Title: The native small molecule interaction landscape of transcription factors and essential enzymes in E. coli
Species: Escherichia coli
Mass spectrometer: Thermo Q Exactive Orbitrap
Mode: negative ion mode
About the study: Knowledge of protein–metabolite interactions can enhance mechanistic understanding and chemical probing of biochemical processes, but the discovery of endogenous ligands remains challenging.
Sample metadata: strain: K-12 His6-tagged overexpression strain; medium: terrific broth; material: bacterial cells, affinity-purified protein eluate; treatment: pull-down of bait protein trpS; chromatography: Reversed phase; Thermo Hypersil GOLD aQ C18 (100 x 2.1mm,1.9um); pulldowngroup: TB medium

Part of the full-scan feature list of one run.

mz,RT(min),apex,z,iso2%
299.113,4.90,1.5e4,-,-
194.988,4.92,1.6e4,-,-
209.154,4.92,1.5e4,-,-
187.116,4.94,1.5e4,-,-
305.124,4.97,1.8e4,-,-
197.902,4.97,1.6e4,-,-
204.087,4.97,1.4e4,-,-
231.123,4.97,1.2e4,-,-
165.091,4.99,1.6e4,-,-
169.069,4.99,1.6e4,-,-
118.941,4.99,1.3e4,-,-
174.949,5.01,1.7e4,-,-
341.160,5.03,1.9e4,-,-
297.170,5.05,1.8e4,-,-
271.191,5.07,2.6e4,-,-
345.155,5.07,2.5e4,-,-
134.046,5.07,1.9e4,-,-
234.932,5.07,1.8e4,-,-
357.155,5.07,1.5e4,-,-
311.150,5.07,1.4e4,-,-
155.030,5.09,3.6e4,-,-
139.050,5.09,1.9e4,-,-
188.100,5.09,1.6e4,-,-
287.150,5.11,1.5e4,-,-
190.980,5.14,1.9e4,-,-
389.181,5.14,1.6e4,-,-
209.118,5.14,1.6e4,-,-
207.050,5.18,2.5e4,-,-
153.966,5.18,2.3e4,-,-
302.985,5.18,2.3e4,-,-
133.065,5.18,1.4e4,-,-
293.124,5.18,1.3e4,-,-
195.050,5.20,2.4e4,-,-
249.098,5.20,1.9e4,-,-
343.176,5.20,1.9e4,-,-
325.165,5.20,1.6e4,-,-
269.077,5.20,1.5e4,-,-
221.117,5.20,1.5e4,-,-
287.186,5.20,1.4e4,-,-
245.139,5.20,1.4e4,-,-
144.054,5.20,1.4e4,-,-
123.007,5.22,3.6e4,-,-
259.155,5.22,1.5e4,-,-
263.113,5.22,1.5e4,-,-
166.983,5.24,3.0e4,-,-
368.870,5.24,2.3e4,-,-
166.992,5.24,1.8e4,-,-
180.998,5.24,1.6e4,-,-
285.098,5.24,1.5e4,-,-
176.935,5.26,5.0e4,-,-
196.894,5.26,3.7e4,-,-
255.160,5.26,1.8e4,-,-
212.092,5.26,1.6e4,-,-
371.171,5.26,1.5e4,-,-
236.886,5.26,1.4e4,-,-
294.830,5.28,4.1e4,-,-
180.841,5.28,3.0e4,-,-
341.288,5.28,1.7e4,-,-
359.207,5.28,1.7e4,-,-
257.239,5.28,1.7e4,-,-
217.853,5.31,9.9e4,-,-
256.846,5.31,5.5e4,-,-
214.858,5.31,4.6e4,-,-
218.851,5.31,2.6e4,-,-
201.039,5.31,1.9e4,-,-
196.024,5.31,1.7e4,-,-
207.102,5.31,1.6e4,-,-
240.087,5.33,4.9e4,-,-
125.034,5.33,1.8e4,-,-
219.050,5.33,1.7e4,-,-
314.033,5.33,1.5e4,-,-
197.986,5.33,1.5e4,-,-
1381.967,5.33,1.4e4,-,-
271.228,5.33,1.2e4,-,-
195.138,5.35,2.0e4,-,-
281.160,5.35,1.5e4,-,-
278.828,5.37,1.9e4,-,-
137.096,5.37,1.4e4,-,-
149.079,5.37,1.4e4,-,-
119.052,5.39,1.0e5,-,-
188.100,5.39,2.0e4,-,-
156.920,5.41,5.6e4,-,-
340.794,5.41,2.0e4,-,-
283.191,5.41,1.6e4,-,-
228.160,5.41,1.4e4,-,-
286.002,5.43,5.1e4,-,-
138.909,5.43,2.3e4,-,-
351.860,5.43,2.2e4,-,-
144.102,5.43,2.1e4,-,-
338.795,5.43,1.7e4,-,-
195.029,5.43,1.4e4,-,-
187.115,5.45,1.7e4,-,-
107.049,5.45,1.7e4,-,-
148.039,5.45,1.4e4,-,-
233.190,5.45,1.4e4,-,-
223.097,5.48,2.0e4,-,-
359.171,5.48,1.8e4,-,-
117.045,5.48,1.7e4,-,-
242.220,5.50,2.4e4,-,-
262.852,5.50,1.7e4,-,-
179.074,5.52,1.2e5,-,-
125.899,5.52,9.1e4,-,-
215.164,5.52,6.1e4,-,-
241.870,5.52,2.4e4,-,-
293.175,5.52,2.0e4,-,-
150.956,5.52,1.9e4,-,-
144.054,5.52,1.7e4,-,-
244.874,5.54,5.0e4,-,-
299.186,5.54,2.8e4,-,-
242.103,5.54,1.9e4,-,-
337.796,5.54,1.8e4,-,-
401.327,5.56,2.4e4,-,-
251.128,5.56,1.7e4,-,-
173.117,5.60,3.9e4,-,-
189.127,5.60,1.7e4,-,-
215.009,5.60,1.5e4,-,-
170.035,5.60,1.5e4,-,-
277.144,5.62,7.8e4,-,-
116.962,5.62,2.7e4,-,-
305.124,5.62,1.6e4,-,-
150.008,5.64,2.3e4,-,-
219.050,5.64,1.4e4,-,-
390.831,5.67,2.3e4,-,-
237.134,5.67,1.9e4,-,-
284.867,5.69,4.3e4,-,-
190.954,5.69,2.3e4,-,-
144.074,5.69,1.6e4,-,-
327.254,5.71,2.2e4,-,-
127.002,5.71,1.9e4,-,-
216.829,5.71,1.5e4,-,-
223.097,5.71,1.5e4,-,-
244.985,5.73,1.2e5,-,-
456.802,5.73,1.6e4,-,-
327.144,5.73,1.4e4,-,-
165.058,5.73,1.4e4,-,-
180.988,5.75,7.8e4,-,-
163.078,5.75,2.4e4,-,-
221.066,5.75,1.7e4,-,-
144.974,5.75,1.7e4,-,-
188.938,5.77,5.0e4,-,-
166.956,5.77,2.1e4,-,-
241.870,5.77,1.6e4,-,-
359.207,5.79,2.0e4,-,-
271.155,5.79,1.7e4,-,-
400.867,5.81,4.0e4,-,-
294.903,5.81,3.2e4,-,-
440.860,5.81,2.1e4,-,-
263.113,5.81,1.8e4,-,-
389.181,5.81,1.8e4,-,-
234.932,5.81,1.7e4,-,-
122.966,5.84,5.8e4,-,-
334.896,5.84,5.3e4,-,-
160.083,5.84,3.1e4,-,-
221.118,5.84,2.3e4,-,-
140.977,5.84,2.0e4,-,-
184.967,5.86,3.4e4,-,-
161.063,5.86,2.6e4,-,-
254.103,5.86,2.3e4,-,-
109.028,5.86,1.8e4,-,-
210.040,5.86,1.6e4,-,-
171.847,5.86,1.6e4,-,-
144.054,5.88,1.9e4,-,-
350.838,5.88,1.9e4,-,-
188.100,5.88,1.6e4,-,-
311.150,5.90,1.6e4,-,-
233.190,5.90,1.4e4,-,-
147.080,5.92,2.7e4,-,-
165.003,5.92,2.3e4,-,-
181.013,5.92,1.5e4,-,-
293.175,5.94,1.9e4,-,-
224.915,5.94,1.9e4,-,-
293.124,5.94,1.7e4,-,-
237.113,5.96,3.0e4,-,-
174.949,5.96,1.5e4,-,-
271.191,6.01,4.8e4,-,-
134.046,6.01,1.7e4,-,-
145.068,6.03,1.6e4,-,-
125.899,6.07,9.6e4,-,-
135.047,6.07,1.9e4,-,-
249.098,6.07,1.6e4,-,-
163.024,6.09,4.3e4,-,-
175.087,6.09,4.1e4,-,-
158.992,6.09,2.5e4,-,-
269.077,6.09,2.0e4,-,-
130.991,6.09,1.9e4,-,-
171.846,6.09,1.6e4,-,-
135.029,6.11,5.9e4,-,-
281.139,6.11,1.8e4,-,-
343.139,6.11,1.6e4,-,-
226.108,6.11,1.6e4,-,-
235.953,6.13,8.0e4,-,-
166.992,6.13,6.0e4,-,-
208.934,6.13,3.8e4,-,-
118.997,6.13,3.6e4,-,-
230.945,6.13,2.4e4,-,-
162.981,6.13,2.1e4,-,-
235.082,6.13,1.9e4,-,-
242.103,6.13,1.8e4,-,-
223.097,6.13,1.8e4,-,-
202.108,6.13,1.5e4,-,-
